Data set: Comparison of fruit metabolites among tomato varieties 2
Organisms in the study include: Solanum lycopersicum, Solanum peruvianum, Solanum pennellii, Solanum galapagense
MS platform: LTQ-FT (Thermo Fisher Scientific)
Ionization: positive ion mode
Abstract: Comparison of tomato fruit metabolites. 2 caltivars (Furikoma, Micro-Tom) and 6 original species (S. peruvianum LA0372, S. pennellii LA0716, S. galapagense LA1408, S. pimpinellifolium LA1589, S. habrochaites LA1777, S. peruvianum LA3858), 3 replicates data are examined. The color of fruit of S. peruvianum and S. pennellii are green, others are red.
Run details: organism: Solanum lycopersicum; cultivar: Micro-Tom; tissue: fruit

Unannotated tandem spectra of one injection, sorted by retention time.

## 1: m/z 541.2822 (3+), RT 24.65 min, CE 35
736.528	100
679.749	2
525.719	4
509.683	8
497.762	3
491.374	12

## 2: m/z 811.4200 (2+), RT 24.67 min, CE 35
1222.538	8
1165.512	17
1164.559	7
1066.504	5
788.971	8
788.315	11
738.002	6
736.965	100
728.041	5
723.505	5
722.735	9
680.462	47
679.798	9
666.174	10

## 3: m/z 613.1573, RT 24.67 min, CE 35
595.073	90
594.462	15
580.303	20
451.185	58
450.219	42
448.204	100
433.142	18
400.333	25
399.276	39
398.219	24
331.232	20
324.944	22
289.215	15
195.021	13

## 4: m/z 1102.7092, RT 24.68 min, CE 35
1084.530	43
1044.522	22
1043.868	13
893.382	7
874.508	6
666.318	100
665.261	69
648.362	22
647.405	16
608.292	6
487.349	7
486.399	21
485.293	15
339.289	6

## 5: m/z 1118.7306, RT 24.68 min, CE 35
1086.060	55
1072.433	25
1068.333	47
1057.564	67
956.410	100
942.491	66
938.439	37
861.387	26
852.357	24
827.302	95
794.306	20
775.708	15
615.417	16
508.191	15

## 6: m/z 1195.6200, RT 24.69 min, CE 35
1163.154	44
1114.053	37
1039.126	66
1033.241	79
736.424	100
691.460	46
646.985	50
593.447	86
551.529	21

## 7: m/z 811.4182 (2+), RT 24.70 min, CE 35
1222.540	8
1166.482	6
1165.560	22
1164.595	11
1066.529	9
793.390	6
788.468	21
737.413	34
736.785	100
727.974	6
722.948	18
680.952	14
680.230	54
666.271	18

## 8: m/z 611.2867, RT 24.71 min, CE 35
579.281	39
450.255	100
449.229	59
448.223	18
438.190	13
437.224	9
399.255	79
398.286	64
397.194	36
369.246	11
367.183	14
366.265	9
196.138	8
195.146	14

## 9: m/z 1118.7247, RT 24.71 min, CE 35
1100.395	28
1086.591	34
1044.412	44
1026.995	67
956.431	47
953.155	50
938.442	100
872.258	40
863.054	11
847.885	30
719.360	8
715.323	16
665.993	30
632.860	24

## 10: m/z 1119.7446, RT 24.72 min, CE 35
957.395	22
921.442	100
909.129	33
893.405	13
795.151	33
777.193	16
775.314	23
752.065	80
683.360	17
676.371	30
644.899	46

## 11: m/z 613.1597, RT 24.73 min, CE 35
595.092	44
580.246	8
576.957	8
552.755	6
451.176	21
450.221	18
448.249	100
401.306	10
400.235	12
399.224	15
398.415	15
397.160	12
331.065	6
324.783	6

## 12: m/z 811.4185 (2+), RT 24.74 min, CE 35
1222.549	8
1166.582	6
1165.516	18
1164.531	6
1066.490	9
794.026	9
788.486	24
737.462	32
736.784	100
723.534	6
722.800	13
681.005	15
680.251	47
666.204	15

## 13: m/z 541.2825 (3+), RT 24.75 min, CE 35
737.453	3
736.527	100
680.127	7
582.719	2
525.651	7
509.683	9
497.660	2
491.336	12

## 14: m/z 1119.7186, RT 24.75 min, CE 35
1104.622	100
1101.413	40
1068.874	17
1065.582	14
998.299	16
957.239	78
922.267	45
921.151	22
796.074	21
795.402	13
639.544	31
629.778	17

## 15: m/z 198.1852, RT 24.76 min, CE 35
180.216	26
163.161	17
156.182	13
128.122	20
110.983	37
107.133	59
96.970	82
95.064	39
93.053	39
86.047	17
82.989	100
81.096	43
79.094	19
71.997	24

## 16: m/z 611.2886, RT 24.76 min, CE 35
579.315	48
450.273	100
449.225	48
448.211	16
438.252	9
437.261	10
399.254	75
398.229	53
397.218	36
370.238	8
367.286	8
366.247	10
196.126	8
195.036	12

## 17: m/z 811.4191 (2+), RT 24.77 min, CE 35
1222.565	7
1166.443	7
1165.531	15
1164.723	11
1066.489	7
793.692	10
789.080	6
788.339	17
737.437	38
736.730	100
722.778	12
681.006	15
680.235	49
666.233	12

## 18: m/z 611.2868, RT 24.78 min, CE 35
579.208	49
450.287	100
449.251	77
448.174	18
438.189	12
437.233	10
399.210	89
398.250	66
397.231	30
369.267	10
367.257	10
366.188	9
196.068	11
195.036	15

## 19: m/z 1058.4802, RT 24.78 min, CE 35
1040.368	8
926.950	2
926.343	8
764.455	3
602.320	17
555.438	2
440.338	100
422.389	12

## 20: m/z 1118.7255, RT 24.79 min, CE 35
1100.211	41
1085.917	100
1029.991	44
966.696	40
938.034	74
935.300	99
922.265	88
876.122	65
842.156	91
762.625	46
761.508	83
717.501	82
527.644	87
472.367	56

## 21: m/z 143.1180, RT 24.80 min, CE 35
134.138	4
125.041	100
120.045	2
115.100	2
107.079	7
101.992	34
99.117	3
97.048	12
71.088	4

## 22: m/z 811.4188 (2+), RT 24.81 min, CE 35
1222.557	5
1166.560	4
1165.499	15
1164.411	4
1066.474	6
793.661	8
788.489	25
737.935	6
736.944	100
728.084	7
723.548	4
722.850	10
680.405	51
666.473	12

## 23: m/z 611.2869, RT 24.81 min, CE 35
579.417	37
450.282	100
449.248	69
448.163	16
438.164	14
437.209	9
399.239	83
398.238	61
397.209	36
370.229	9
369.195	9
367.271	11
366.287	11
195.035	11

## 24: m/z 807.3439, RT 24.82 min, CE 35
789.367	3
775.154	100
757.361	10
684.172	5
652.237	6
645.251	18
613.188	29
522.262	2
490.195	2

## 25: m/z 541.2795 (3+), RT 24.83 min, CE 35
737.393	3
736.509	100
680.113	5
525.318	4
509.671	8
497.916	3
491.398	12

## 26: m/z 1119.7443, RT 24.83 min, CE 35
1101.172	43
1083.152	52
1075.097	38
1057.125	32
1039.198	32
1004.019	25
957.335	46
912.937	27
909.488	100
903.415	32
850.538	46
795.752	32
365.063	18
350.681	18

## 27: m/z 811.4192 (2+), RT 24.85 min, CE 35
1222.440	6
1166.491	5
1165.515	15
1164.494	8
1066.471	6
1065.416	5
793.569	12
788.549	19
736.959	100
728.045	5
722.802	10
681.062	9
680.266	38
666.255	9

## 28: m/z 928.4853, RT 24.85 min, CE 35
910.221	100
892.319	4
781.240	4
766.294	19
748.334	71
730.317	3
619.296	32

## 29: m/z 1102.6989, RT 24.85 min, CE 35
1084.598	47
1044.430	24
989.553	7
971.638	7
892.450	12
746.097	8
666.283	100
665.219	63
648.297	25
647.187	10
608.329	10
607.195	6
486.203	21
485.263	19

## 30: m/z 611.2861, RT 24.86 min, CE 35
594.357	11
579.358	44
450.203	100
449.229	56
448.310	30
438.319	12
437.440	11
399.237	88
398.245	69
397.185	32
370.255	10
366.238	10
196.208	9
195.116	11

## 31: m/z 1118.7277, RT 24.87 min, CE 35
1100.369	57
1019.411	6
993.995	19
966.609	28
956.339	39
938.329	24
937.396	100
846.754	17
824.767	46
786.336	23
776.415	25
692.192	25
605.191	6
420.209	21

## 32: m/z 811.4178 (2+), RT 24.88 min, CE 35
1222.612	6
1166.472	5
1165.490	18
1164.488	8
1066.375	6
793.724	11
788.681	21
737.447	28
736.785	100
722.807	12
680.986	12
680.245	49
666.914	5
666.136	12

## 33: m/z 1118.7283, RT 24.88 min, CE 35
1100.630	17
1075.205	58
940.636	18
870.320	100
794.606	13
775.894	31
705.539	44
580.500	47

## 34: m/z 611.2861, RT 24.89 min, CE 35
579.384	36
450.164	100
449.198	71
448.222	23
438.181	12
437.244	11
399.235	86
398.271	71
397.202	36
369.241	10
367.251	15
366.288	12
303.160	10
195.090	14

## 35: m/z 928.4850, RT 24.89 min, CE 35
910.323	100
892.273	5
781.205	4
766.237	16
748.272	70
730.396	2
619.301	32
584.147	2

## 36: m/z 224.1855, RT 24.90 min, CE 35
210.257	2
208.039	14
207.057	100
206.172	6
200.837	3
196.916	4
189.142	3
188.117	2
182.971	25

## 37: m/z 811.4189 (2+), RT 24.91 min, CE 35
1222.613	5
1221.812	4
1166.537	5
1165.536	11
1164.618	8
1066.543	5
793.628	8
788.410	15
737.927	6
736.978	100
722.955	11
680.520	34
679.900	12
666.311	8

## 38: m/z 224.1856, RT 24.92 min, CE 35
208.162	11
207.076	100
183.057	10

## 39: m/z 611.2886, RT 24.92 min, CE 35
579.341	41
450.236	100
449.228	61
448.340	21
438.234	15
437.192	11
399.284	81
398.271	67
397.234	33
369.166	9
367.247	12
366.259	10
196.113	10
195.047	16

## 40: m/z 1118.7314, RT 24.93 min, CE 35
1100.180	23
1082.567	15
1077.666	100
1076.723	12
1040.495	10
1014.628	18
1002.099	10
985.721	15
979.470	15
956.012	52
942.369	30
830.565	27
665.903	37
642.510	11

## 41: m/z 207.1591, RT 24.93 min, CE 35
189.207	2
151.046	100
145.096	34
133.076	51
101.079	2
89.127	21

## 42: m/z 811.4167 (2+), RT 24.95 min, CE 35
1222.514	8
1165.500	16
1164.510	7
1066.506	8
793.625	10
788.534	21
737.939	5
736.958	100
736.337	9
723.438	6
722.765	13
680.453	47
679.823	8
666.275	12

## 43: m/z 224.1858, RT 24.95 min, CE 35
208.115	5
207.075	100
182.991	6

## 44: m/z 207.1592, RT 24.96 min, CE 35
151.036	100
145.100	31
133.168	50
89.117	22

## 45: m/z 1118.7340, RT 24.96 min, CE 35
1100.152	53
1082.296	67
1068.187	41
956.400	41
955.241	77
954.037	17
794.990	100
694.081	19

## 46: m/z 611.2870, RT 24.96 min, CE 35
579.395	35
450.310	100
449.250	56
448.333	20
438.282	13
399.242	87
398.235	60
397.222	38
370.234	8
369.168	11
367.242	10
366.216	8
196.053	11
195.078	15

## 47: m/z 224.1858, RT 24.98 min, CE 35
208.112	4
207.149	100
182.988	5

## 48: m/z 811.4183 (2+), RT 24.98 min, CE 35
1222.470	9
1166.552	8
1165.546	19
1164.454	9
1066.495	9
793.629	11
788.564	28
737.578	39
736.758	100
728.014	7
722.838	14
680.979	19
680.223	57
666.479	15

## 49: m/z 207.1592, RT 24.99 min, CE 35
151.081	100
145.118	34
133.072	53

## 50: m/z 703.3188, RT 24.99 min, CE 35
685.294	100
642.153	30
628.168	26
612.885	66
581.212	30
555.160	19
541.144	49
532.511	36
531.212	27
528.580	22
482.987	19
403.029	20
379.059	27
349.277	36

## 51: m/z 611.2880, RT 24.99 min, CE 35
579.238	48
450.332	100
449.273	58
448.240	22
438.239	13
437.152	11
399.303	88
398.296	64
397.234	37
370.176	8
367.334	10
366.271	12
196.045	8
194.989	12

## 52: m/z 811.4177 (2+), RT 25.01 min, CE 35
1222.518	5
1166.461	4
1165.488	17
1164.393	6
1066.411	7
793.364	5
789.081	7
788.296	13
736.915	100
728.019	5
722.948	11
680.951	11
680.254	38
666.362	15

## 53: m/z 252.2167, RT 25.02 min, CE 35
207.078	100

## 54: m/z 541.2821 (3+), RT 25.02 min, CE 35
737.495	3
736.536	100
679.985	5
582.647	2
525.643	5
509.711	7
497.844	5
491.353	13
456.234	2

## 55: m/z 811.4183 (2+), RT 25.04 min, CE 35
1222.502	7
1166.512	6
1165.495	21
1164.411	8
1066.487	9
794.049	7
793.297	5
788.520	20
737.474	33
736.748	100
722.816	13
680.999	18
680.204	49
666.535	17

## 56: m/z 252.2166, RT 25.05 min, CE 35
234.170	2
207.192	100

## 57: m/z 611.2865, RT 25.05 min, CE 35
579.357	34
450.183	100
449.196	62
448.209	17
438.228	12
437.169	10
399.217	78
398.263	67
397.238	32
369.202	8
367.311	12
366.220	8
196.104	9
195.037	9

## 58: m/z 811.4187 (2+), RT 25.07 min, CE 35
1222.578	9
1166.564	7
1165.525	18
1164.561	6
1066.515	6
995.407	4
793.669	13
788.560	22
737.480	31
736.768	100
722.915	16
680.976	12
680.231	47
666.366	14

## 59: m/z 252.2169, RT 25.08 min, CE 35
234.233	2
207.178	100

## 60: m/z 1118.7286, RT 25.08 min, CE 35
1100.472	54
1074.148	10
1060.301	19
1018.559	11
956.242	100
955.292	41
906.518	46
794.498	76
722.227	32
683.481	10
631.827	41
519.350	20
467.134	10
428.397	14
